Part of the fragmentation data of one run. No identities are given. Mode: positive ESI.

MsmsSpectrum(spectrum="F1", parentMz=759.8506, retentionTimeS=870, msms=[
    (115.078, 0.049),
    (175.133, 0.056),
    (402.741, 0.044),
    (409.761, 0.044),
    (429.269, 0.045),
    (706.140, 0.087),
    (706.814, 0.052),
    (707.681, 0.044),
    (718.211, 0.046),
    (718.763, 0.043),
    (719.473, 0.048),
    (756.888, 0.067),
    (758.231, 0.070),
    (759.850, 1.000)
])

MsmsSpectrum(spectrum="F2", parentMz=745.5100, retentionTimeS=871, msms=[
    (409.269, 0.157),
    (495.339, 0.116),
    (641.417, 0.114),
    (687.474, 0.108),
    (725.481, 0.159),
    (725.833, 0.114),
    (726.161, 0.133),
    (742.146, 0.114),
    (743.256, 0.143),
    (743.495, 0.133),
    (743.530, 0.137),
    (743.742, 0.178),
    (743.993, 0.184),
    (745.506, 1.000)
])

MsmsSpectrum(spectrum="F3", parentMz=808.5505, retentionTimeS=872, msms=[
    (165.095, 0.136),
    (393.758, 0.132),
    (496.345, 0.151),
    (570.031, 0.144),
    (598.401, 0.187),
    (647.802, 0.147),
    (669.756, 0.129),
    (679.451, 0.140),
    (761.702, 0.132),
    (765.504, 0.136),
    (766.031, 0.131),
    (771.124, 0.138),
    (805.724, 0.183),
    (808.553, 1.000)
])

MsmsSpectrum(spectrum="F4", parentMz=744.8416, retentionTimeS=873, msms=[
    (371.228, 0.103),
    (401.751, 0.081),
    (467.319, 0.113),
    (467.806, 0.105),
    (469.296, 0.084),
    (725.820, 0.095),
    (726.170, 0.088),
    (740.833, 0.104),
    (741.693, 0.082),
    (742.497, 0.124),
    (742.747, 0.149),
    (743.007, 0.152),
    (743.264, 0.101),
    (744.840, 1.000)
])

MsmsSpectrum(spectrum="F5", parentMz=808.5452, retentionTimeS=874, msms=[
    (475.299, 0.168),
    (524.672, 0.173),
    (565.403, 0.177),
    (601.755, 0.201),
    (726.150, 0.165),
    (750.495, 0.300),
    (754.639, 0.192),
    (762.521, 0.165),
    (772.296, 0.182),
    (774.205, 0.187),
    (803.257, 0.170),
    (804.786, 0.288),
    (806.538, 0.182),
    (808.551, 1.000)
])

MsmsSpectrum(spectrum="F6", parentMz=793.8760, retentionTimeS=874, msms=[
    (157.102, 0.162),
    (431.275, 0.148),
    (623.105, 0.183),
    (679.459, 0.154),
    (681.395, 0.168),
    (740.502, 0.203),
    (740.832, 0.221),
    (750.490, 0.154),
    (754.502, 0.146),
    (758.597, 0.148),
    (787.022, 0.168),
    (788.893, 0.146),
    (792.150, 0.146),
    (793.876, 1.000)
])

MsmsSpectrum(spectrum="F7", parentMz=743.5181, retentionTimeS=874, msms=[
    (117.090, 0.296),
    (322.705, 0.265),
    (389.249, 0.318),
    (409.768, 0.326),
    (438.284, 0.602),
    (467.307, 0.260),
    (467.815, 0.296),
    (525.349, 0.376),
    (525.837, 0.262),
    (740.172, 0.265),
    (740.501, 0.887),
    (740.838, 1.000),
    (741.165, 0.381),
    (741.501, 0.428)
])

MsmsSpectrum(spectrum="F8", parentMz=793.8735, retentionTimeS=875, msms=[
    (267.188, 0.155),
    (308.689, 0.157),
    (474.324, 0.159),
    (512.652, 0.159),
    (725.491, 0.361),
    (739.484, 0.188),
    (740.501, 0.243),
    (756.077, 0.159),
    (759.885, 0.159),
    (790.236, 0.179),
    (791.299, 0.319),
    (791.516, 0.215),
    (791.719, 0.164),
    (793.869, 1.000)
])

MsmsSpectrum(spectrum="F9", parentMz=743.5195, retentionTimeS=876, msms=[
    (175.131, 0.728),
    (379.747, 0.639),
    (389.248, 0.639),
    (409.263, 0.692),
    (438.287, 1.000),
    (447.296, 0.663),
    (525.349, 0.675),
    (554.378, 0.870),
    (583.374, 0.805),
    (603.402, 0.834),
    (679.465, 0.799),
    (739.994, 0.834),
    (740.844, 0.888),
    (741.185, 0.882)
])

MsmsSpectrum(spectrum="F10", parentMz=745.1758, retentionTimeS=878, msms=[
    (117.091, 0.029),
    (157.124, 0.023),
    (215.145, 0.026),
    (387.219, 0.023),
    (409.264, 0.025),
    (409.765, 0.025),
    (467.305, 0.049),
    (496.827, 0.026),
    (505.333, 0.028),
    (525.353, 0.030),
    (679.458, 0.025),
    (713.475, 0.023),
    (743.499, 0.023),
    (745.177, 1.000)
])

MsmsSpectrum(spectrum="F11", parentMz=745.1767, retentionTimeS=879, msms=[
    (233.172, 0.038),
    (351.222, 0.031),
    (380.244, 0.034),
    (389.253, 0.029),
    (409.264, 0.081),
    (438.281, 0.048),
    (438.787, 0.027),
    (467.300, 0.036),
    (467.809, 0.036),
    (525.343, 0.039),
    (612.405, 0.028),
    (737.512, 0.058),
    (743.015, 0.030),
    (745.176, 1.000)
])

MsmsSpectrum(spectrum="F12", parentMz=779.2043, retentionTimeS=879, msms=[
    (108.090, 0.131),
    (175.127, 0.143),
    (492.805, 0.124),
    (710.729, 0.129),
    (725.501, 0.381),
    (725.829, 0.357),
    (726.517, 0.190),
    (726.813, 0.167),
    (733.943, 0.131),
    (745.841, 0.131),
    (776.245, 0.184),
    (776.947, 0.128),
    (777.266, 0.136),
    (779.197, 1.000)
])

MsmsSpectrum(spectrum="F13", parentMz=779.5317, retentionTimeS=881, msms=[
    (490.334, 0.098),
    (496.339, 0.097),
    (545.852, 0.132),
    (547.699, 0.094),
    (554.377, 0.120),
    (637.877, 0.100),
    (689.210, 0.094),
    (725.489, 0.299),
    (725.839, 0.144),
    (726.166, 0.133),
    (748.273, 0.098),
    (776.519, 0.172),
    (776.916, 0.102),
    (779.531, 1.000)
])

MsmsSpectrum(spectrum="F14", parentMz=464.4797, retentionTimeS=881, msms=[
    (121.102, 0.091),
    (127.034, 0.088),
    (158.963, 0.088),
    (182.195, 0.105),
    (184.899, 0.088),
    (189.008, 0.093),
    (202.041, 0.102),
    (230.933, 0.105),
    (369.122, 0.095),
    (376.167, 0.098),
    (379.173, 0.135),
    (446.457, 0.088),
    (447.482, 0.125),
    (464.479, 1.000)
])

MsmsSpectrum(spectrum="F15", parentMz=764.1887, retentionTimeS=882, msms=[
    (174.070, 0.183),
    (467.798, 0.187),
    (570.355, 0.192),
    (578.373, 0.187),
    (706.507, 0.245),
    (707.484, 0.236),
    (744.831, 0.236),
    (745.173, 0.261),
    (745.510, 0.207),
    (760.190, 0.278),
    (760.525, 0.345),
    (761.489, 0.189),
    (762.659, 0.185),
    (764.185, 1.000)
])

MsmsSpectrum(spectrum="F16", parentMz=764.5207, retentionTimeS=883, msms=[
    (228.811, 0.073),
    (389.251, 0.082),
    (525.352, 0.094),
    (585.411, 0.073),
    (719.211, 0.075),
    (720.483, 0.072),
    (721.721, 0.097),
    (722.022, 0.074),
    (734.288, 0.073),
    (744.845, 0.201),
    (745.515, 0.109),
    (747.734, 0.078),
    (762.498, 0.115),
    (764.518, 1.000)
])

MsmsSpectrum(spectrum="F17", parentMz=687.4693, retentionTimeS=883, msms=[
    (137.103, 0.150),
    (158.093, 0.154),
    (195.002, 0.202),
    (316.295, 0.152),
    (438.272, 0.147),
    (488.309, 0.206),
    (589.806, 0.154),
    (625.736, 0.150),
    (673.992, 0.150),
    (684.172, 0.178),
    (685.205, 0.371),
    (685.439, 1.000),
    (685.700, 0.291),
    (685.739, 0.195)
])

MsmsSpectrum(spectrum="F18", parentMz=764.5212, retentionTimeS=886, msms=[
    (101.072, 0.101),
    (255.156, 0.054),
    (409.258, 0.060),
    (447.290, 0.099),
    (496.326, 0.094),
    (565.366, 0.053),
    (621.462, 0.059),
    (677.462, 0.082),
    (706.474, 0.081),
    (725.482, 0.096),
    (744.823, 0.051),
    (745.167, 0.100),
    (762.502, 0.077),
    (764.522, 1.000)
])

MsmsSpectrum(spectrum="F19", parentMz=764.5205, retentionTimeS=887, msms=[
    (175.129, 0.049),
    (409.261, 0.059),
    (467.305, 0.086),
    (487.807, 0.053),
    (554.382, 0.054),
    (725.231, 0.064),
    (725.490, 0.049),
    (745.172, 0.076),
    (745.494, 0.047),
    (754.317, 0.058),
    (761.744, 0.057),
    (761.791, 0.059),
    (762.507, 0.051),
    (764.522, 1.000)
])

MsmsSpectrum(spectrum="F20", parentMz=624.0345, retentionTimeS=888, msms=[
    (331.952, 0.021),
    (351.955, 0.023),
    (393.971, 0.048),
    (413.976, 0.035),
    (414.969, 0.013),
    (415.972, 0.016),
    (455.987, 0.036),
    (475.994, 0.026),
    (477.985, 0.064),
    (540.006, 0.174),
    (541.011, 0.024),
    (558.017, 0.037),
    (622.029, 1.000),
    (624.032, 0.030)
])

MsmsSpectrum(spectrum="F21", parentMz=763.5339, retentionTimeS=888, msms=[
    (351.218, 0.558),
    (380.232, 0.549),
    (447.286, 0.521),
    (496.838, 0.623),
    (583.895, 0.535),
    (737.496, 0.516),
    (744.850, 0.465),
    (745.471, 0.591),
    (753.475, 0.567),
    (759.721, 0.474),
    (759.847, 0.502),
    (761.488, 0.549),
    (761.755, 0.479),
    (762.014, 1.000)
])

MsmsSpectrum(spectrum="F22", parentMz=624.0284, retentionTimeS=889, msms=[
    (353.961, 0.018),
    (354.939, 0.014),
    (393.970, 0.026),
    (413.975, 0.041),
    (415.971, 0.025),
    (455.986, 0.034),
    (457.987, 0.018),
    (475.993, 0.020),
    (477.989, 0.069),
    (540.006, 0.127),
    (541.010, 0.017),
    (558.015, 0.039),
    (622.028, 1.000),
    (624.032, 0.025)
])

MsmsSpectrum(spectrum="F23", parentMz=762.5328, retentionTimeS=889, msms=[
    (157.104, 0.488),
    (215.139, 1.000),
    (380.242, 0.596),
    (438.294, 0.412),
    (438.789, 0.760),
    (439.285, 0.496),
    (467.301, 0.572),
    (496.317, 0.496),
    (525.350, 0.524),
    (706.482, 0.628),
    (737.489, 0.404),
    (759.854, 0.844),
    (760.180, 0.588),
    (760.505, 0.736)
])

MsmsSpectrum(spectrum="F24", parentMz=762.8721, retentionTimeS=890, msms=[
    (117.093, 1.000),
    (331.211, 0.624),
    (351.728, 0.594),
    (371.236, 0.665),
    (409.261, 0.912),
    (438.289, 0.753),
    (467.307, 0.624),
    (496.328, 0.735),
    (525.344, 0.641),
    (554.351, 0.641),
    (642.433, 0.776),
    (721.733, 0.606),
    (728.505, 0.541),
    (760.517, 0.577)
])

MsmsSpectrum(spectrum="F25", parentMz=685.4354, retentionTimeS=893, msms=[
    (193.170, 0.176),
    (195.003, 0.160),
    (351.724, 0.183),
    (430.940, 0.168),
    (433.282, 0.171),
    (504.345, 0.176),
    (603.969, 0.165),
    (609.425, 0.168),
    (620.415, 0.163),
    (666.684, 0.176),
    (682.039, 0.186),
    (682.465, 0.186),
    (682.779, 0.315),
    (685.436, 1.000)
])

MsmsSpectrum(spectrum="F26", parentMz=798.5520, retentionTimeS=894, msms=[
    (452.311, 0.136),
    (668.762, 0.171),
    (706.438, 0.129),
    (722.979, 0.171),
    (744.862, 0.146),
    (745.177, 0.176),
    (768.098, 0.150),
    (773.004, 0.127),
    (781.399, 0.132),
    (783.314, 0.138),
    (793.125, 0.145),
    (794.533, 0.205),
    (794.771, 0.180),
    (798.545, 1.000)
])

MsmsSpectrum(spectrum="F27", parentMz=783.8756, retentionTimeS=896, msms=[
    (157.126, 0.109),
    (345.234, 0.107),
    (377.249, 0.125),
    (439.068, 0.112),
    (455.657, 0.109),
    (467.816, 0.106),
    (486.814, 0.106),
    (487.315, 0.110),
    (726.158, 0.110),
    (730.151, 0.109),
    (737.479, 0.128),
    (764.520, 0.166),
    (764.853, 0.196),
    (783.872, 1.000)
])

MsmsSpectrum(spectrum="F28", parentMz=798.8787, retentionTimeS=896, msms=[
    (400.277, 0.196),
    (425.968, 0.207),
    (508.676, 0.207),
    (641.425, 0.224),
    (744.838, 0.293),
    (745.180, 0.276),
    (745.854, 0.212),
    (764.903, 0.198),
    (765.321, 0.344),
    (765.520, 0.198),
    (769.285, 0.251),
    (783.521, 0.246),
    (795.526, 0.201),
    (798.875, 1.000)
])

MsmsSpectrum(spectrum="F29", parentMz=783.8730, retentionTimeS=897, msms=[
    (344.210, 0.074),
    (664.410, 0.077),
    (753.300, 0.081),
    (753.671, 0.073),
    (764.193, 0.091),
    (764.543, 0.092),
    (771.190, 0.087),
    (772.113, 0.085),
    (772.346, 0.099),
    (779.875, 0.085),
    (780.231, 0.079),
    (782.010, 0.077),
    (782.271, 0.077),
    (783.871, 1.000)
])

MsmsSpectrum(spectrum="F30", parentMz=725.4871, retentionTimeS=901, msms=[
    (264.172, 0.257),
    (441.290, 0.240),
    (447.283, 0.240),
    (483.965, 0.250),
    (527.329, 0.290),
    (661.423, 0.263),
    (683.985, 0.287),
    (685.433, 0.570),
    (686.434, 0.570),
    (688.135, 0.257),
    (707.815, 0.280),
    (717.122, 0.253),
    (721.491, 0.310),
    (725.496, 1.000)
])

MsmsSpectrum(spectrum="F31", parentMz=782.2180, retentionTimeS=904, msms=[
    (286.858, 0.491),
    (380.241, 0.776),
    (496.335, 0.521),
    (496.832, 1.000),
    (505.343, 0.563),
    (641.448, 0.697),
    (679.445, 0.594),
    (713.454, 0.497),
    (725.500, 0.667),
    (726.478, 0.509),
    (773.707, 0.540),
    (779.205, 0.540),
    (779.348, 0.558),
    (780.341, 0.485)
])

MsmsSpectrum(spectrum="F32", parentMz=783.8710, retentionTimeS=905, msms=[
    (248.161, 0.036),
    (380.240, 0.053),
    (409.260, 0.048),
    (438.778, 0.051),
    (525.846, 0.049),
    (583.887, 0.059),
    (613.416, 0.039),
    (641.430, 0.049),
    (739.754, 0.054),
    (740.010, 0.049),
    (744.499, 0.046),
    (764.534, 0.057),
    (765.877, 0.039),
    (783.866, 1.000)
])

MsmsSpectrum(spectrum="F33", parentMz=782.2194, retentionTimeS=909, msms=[
    (157.125, 0.737),
    (389.247, 0.654),
    (467.812, 0.767),
    (496.334, 0.594),
    (563.378, 0.729),
    (582.357, 1.000),
    (612.386, 0.699),
    (663.677, 0.729),
    (725.497, 0.759),
    (725.836, 0.819),
    (743.267, 0.684),
    (766.483, 0.579),
    (779.111, 0.571),
    (779.552, 0.624)
])

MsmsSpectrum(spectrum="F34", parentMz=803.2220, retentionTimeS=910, msms=[
    (496.327, 0.180),
    (508.003, 0.138),
    (533.061, 0.159),
    (563.380, 0.199),
    (728.378, 0.149),
    (744.847, 0.249),
    (758.937, 0.136),
    (761.756, 0.140),
    (765.250, 0.151),
    (782.785, 0.153),
    (783.536, 0.136),
    (784.201, 0.193),
    (801.049, 0.136),
    (803.215, 1.000)
])

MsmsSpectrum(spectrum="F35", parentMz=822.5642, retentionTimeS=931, msms=[
    (186.124, 0.201),
    (342.219, 0.195),
    (454.965, 0.207),
    (487.320, 0.207),
    (554.370, 0.192),
    (571.397, 0.192),
    (728.480, 0.195),
    (743.511, 0.219),
    (764.513, 0.257),
    (779.759, 0.373),
    (782.552, 0.240),
    (782.757, 0.219),
    (782.809, 0.243),
    (822.566, 1.000)
])

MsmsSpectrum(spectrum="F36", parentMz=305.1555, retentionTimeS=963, msms=[
    (94.065, 0.073),
    (118.966, 0.103),
    (180.096, 0.081),
    (190.077, 0.092),
    (192.869, 0.100),
    (204.103, 0.067),
    (222.872, 0.073),
    (230.029, 0.069),
    (233.888, 0.095),
    (245.129, 0.084),
    (253.047, 0.073),
    (287.141, 0.077),
    (303.136, 0.093),
    (305.157, 1.000)
])

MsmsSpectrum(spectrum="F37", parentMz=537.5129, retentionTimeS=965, msms=[
    (159.119, 0.091),
    (223.006, 0.085),
    (276.058, 0.088),
    (279.118, 0.086),
    (322.999, 0.121),
    (340.294, 0.122),
    (352.905, 0.081),
    (355.298, 0.114),
    (356.309, 0.104),
    (369.331, 0.086),
    (381.796, 0.093),
    (397.221, 0.091),
    (403.229, 0.081),
    (537.515, 1.000)
])

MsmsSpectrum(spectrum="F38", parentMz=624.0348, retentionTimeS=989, msms=[
    (290.926, 0.011),
    (331.953, 0.011),
    (393.969, 0.032),
    (395.965, 0.011),
    (413.975, 0.023),
    (415.970, 0.016),
    (455.988, 0.022),
    (475.992, 0.024),
    (477.988, 0.054),
    (540.005, 0.114),
    (541.008, 0.016),
    (558.015, 0.038),
    (622.029, 1.000),
    (624.033, 0.030)
])

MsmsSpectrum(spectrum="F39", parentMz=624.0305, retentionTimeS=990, msms=[
    (289.941, 0.012),
    (331.952, 0.016),
    (353.955, 0.013),
    (393.969, 0.023),
    (413.975, 0.021),
    (415.971, 0.017),
    (455.985, 0.025),
    (475.991, 0.025),
    (477.987, 0.045),
    (540.005, 0.109),
    (541.006, 0.021),
    (558.013, 0.043),
    (622.029, 1.000),
    (624.033, 0.026)
])

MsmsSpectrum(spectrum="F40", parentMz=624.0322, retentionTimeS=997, msms=[
    (331.951, 0.015),
    (393.969, 0.029),
    (413.976, 0.012),
    (415.971, 0.024),
    (455.985, 0.023),
    (475.992, 0.023),
    (477.987, 0.042),
    (540.005, 0.113),
    (541.007, 0.019),
    (558.016, 0.040),
    (622.028, 1.000),
    (624.030, 0.025)
])

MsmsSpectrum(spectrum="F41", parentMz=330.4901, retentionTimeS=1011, msms=[
    (138.989, 0.181),
    (172.862, 0.685),
    (190.872, 1.000),
    (200.867, 0.264),
    (202.870, 0.466),
    (206.887, 0.204),
    (208.883, 0.377),
    (226.894, 0.349),
    (230.886, 0.145),
    (246.860, 0.292),
    (248.871, 0.212),
    (254.881, 0.187),
    (264.870, 0.460),
    (286.890, 0.153)
])

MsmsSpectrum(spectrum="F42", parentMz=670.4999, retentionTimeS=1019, msms=[
    (191.013, 0.123),
    (248.976, 0.110),
    (310.955, 0.106),
    (376.371, 0.111),
    (455.982, 0.108),
    (513.895, 0.110),
    (515.218, 0.110),
    (539.985, 0.218),
    (540.021, 0.216),
    (602.046, 0.118),
    (622.029, 1.000),
    (623.030, 0.582),
    (624.043, 0.130),
    (625.042, 0.126)
])

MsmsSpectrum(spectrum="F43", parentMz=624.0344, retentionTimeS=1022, msms=[
    (289.942, 0.010),
    (331.953, 0.014),
    (393.971, 0.021),
    (413.977, 0.016),
    (415.972, 0.017),
    (455.986, 0.025),
    (475.993, 0.029),
    (477.989, 0.046),
    (540.007, 0.109),
    (541.009, 0.015),
    (558.018, 0.040),
    (622.031, 1.000),
    (624.032, 0.024)
])

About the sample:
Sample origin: Homo sapiens
Instrument: maXis
Material: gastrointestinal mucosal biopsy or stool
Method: aqueous extract, maXis
Dataset: Human dataset
Repository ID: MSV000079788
